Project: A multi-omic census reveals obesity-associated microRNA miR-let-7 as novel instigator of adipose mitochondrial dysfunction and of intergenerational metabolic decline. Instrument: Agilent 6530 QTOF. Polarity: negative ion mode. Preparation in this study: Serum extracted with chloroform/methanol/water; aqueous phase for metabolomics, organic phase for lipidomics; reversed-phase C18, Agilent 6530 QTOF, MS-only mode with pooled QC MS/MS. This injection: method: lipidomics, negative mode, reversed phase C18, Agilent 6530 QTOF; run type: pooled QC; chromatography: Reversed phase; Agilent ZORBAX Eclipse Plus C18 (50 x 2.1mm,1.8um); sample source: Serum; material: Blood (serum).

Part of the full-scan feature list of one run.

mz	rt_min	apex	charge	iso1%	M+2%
383.1716	9.15	6.3e2	-	-	-
662.9896	9.15	5.5e2	-	-	-
441.2527	9.15	5.4e2	-	-	-
687.0091	9.15	4.8e2	-	-	-
622.0059	9.15	4.4e2	-	-	-
472.0007	9.15	4.0e2	-	-	-
531.4679	9.16	1.0e3	-	-	-
389.0267	9.16	7.5e2	-	-	-
499.0338	9.16	6.7e2	-	-	-
649.0131	9.16	6.3e2	-	-	-
242.0634	9.16	5.1e2	-	-	-
1037.0088	9.16	4.9e2	-	-	-
253.0337	9.16	8.2e2	-	-	-
352.2110	9.16	6.1e2	-	-	-
160.0610	9.16	5.7e2	-	-	-
704.0058	9.16	4.6e2	-	-	-
908.9935	9.16	4.2e2	-	-	-
155.0064	9.17	1.3e3	-	-	-
340.1238	9.17	8.0e2	-	-	-
688.9880	9.17	5.1e2	-	-	-
309.1782	9.19	1.1e3	-	-	-
282.2489	9.19	7.4e2	-	-	-
299.1449	9.19	6.9e2	-	-	-
227.2016	9.19	6.4e2	-	-	-
690.9920	9.19	5.9e2	-	-	-
358.9969	9.21	1.3e3	-	-	-
752.7099	9.21	1.3e3	1	58	-
421.1536	9.21	9.9e2	-	-	-
440.9996	9.21	9.5e2	-	-	-
523.0003	9.21	7.5e2	-	-	-
195.0852	9.21	5.4e2	-	-	-
212.0997	9.21	5.3e2	-	-	-
297.1516	9.21	4.3e2	-	-	-
611.0175	9.21	4.2e2	-	-	-
480.9794	9.21	3.9e2	-	-	-
279.2329	9.21	1.4e3	-	-	-
98.9400	9.21	8.3e2	-	-	-
552.0316	9.21	7.6e2	-	-	-
301.0101	9.21	6.6e2	-	-	-
325.1825	9.21	6.5e2	-	-	-
198.9743	9.21	6.4e2	-	-	-
724.9949	9.21	5.8e2	-	-	-
955.0325	9.21	5.2e2	-	-	-
770.9894	9.21	4.5e2	-	-	-
768.7017	9.21	3.9e2	-	-	-
717.0089	9.21	3.9e2	-	-	-
482.1519	9.21	9.5e2	-	-	-
454.1171	9.21	9.4e2	-	-	-
499.1725	9.21	6.8e2	-	-	-
806.9991	9.21	6.6e2	-	-	-
826.9873	9.21	5.9e2	-	-	-
1080.9749	9.21	4.5e2	-	-	-
714.6452	9.21	4.2e2	-	-	-
722.7002	9.24	1.0e3	1	51	-
291.2001	9.24	1.0e3	-	-	-
217.1623	9.24	7.6e2	-	-	-
238.9967	9.24	7.5e2	-	-	-
447.0177	9.24	6.7e2	-	-	-
294.1811	9.24	6.2e2	-	-	-
783.0102	9.24	5.3e2	-	-	-
813.0015	9.24	4.8e2	-	-	-
547.0078	9.24	4.1e2	-	-	-
341.1140	9.26	8.8e2	-	-	-
808.7336	9.26	8.4e2	1	63	-
836.6965	9.26	7.4e2	-	-	-
720.6854	9.26	6.2e2	-	-	-
397.2229	9.26	6.0e2	-	-	-
430.1537	9.26	5.9e2	-	-	-
119.1562	9.26	1.0e3	-	-	-
758.6749	9.26	7.0e2	-	-	-
134.0473	9.26	5.4e2	-	-	-
378.0962	9.26	5.2e2	-	-	-
981.3595	9.26	5.1e2	-	-	-
769.0021	9.26	4.8e2	-	-	-
760.6807	9.26	4.0e2	-	-	-
792.8691	9.26	4.0e2	-	-	-
738.6946	9.27	1.3e3	1	65	-
159.0792	9.27	9.6e2	-	-	-
202.0334	9.27	7.9e2	-	-	-
866.9996	9.27	7.4e2	-	-	-
179.0597	9.27	7.3e2	-	-	-
277.1871	9.27	7.1e2	-	-	-
160.0584	9.27	6.3e2	-	-	-
128.0347	9.27	6.0e2	-	-	-
785.6970	9.27	5.4e2	-	-	-
203.1029	9.27	4.5e2	-	-	-
611.0020	9.27	4.3e2	-	-	-
724.6918	9.27	4.0e2	-	-	-
265.1473	9.29	1.4e3	-	-	-
225.0195	9.29	1.1e3	-	-	-
233.0281	9.29	6.7e2	-	-	-
511.0108	9.29	5.3e2	-	-	-
475.2032	9.29	5.3e2	-	-	-
319.2277	9.29	4.8e2	-	-	-
489.2800	9.31	6.9e2	-	-	-
130.9469	9.31	6.7e2	-	-	-
113.1047	9.31	6.5e2	-	-	-
775.6137	9.31	5.5e2	-	-	-
465.0133	9.31	5.0e2	-	-	-
1079.9796	9.31	4.3e2	-	-	-
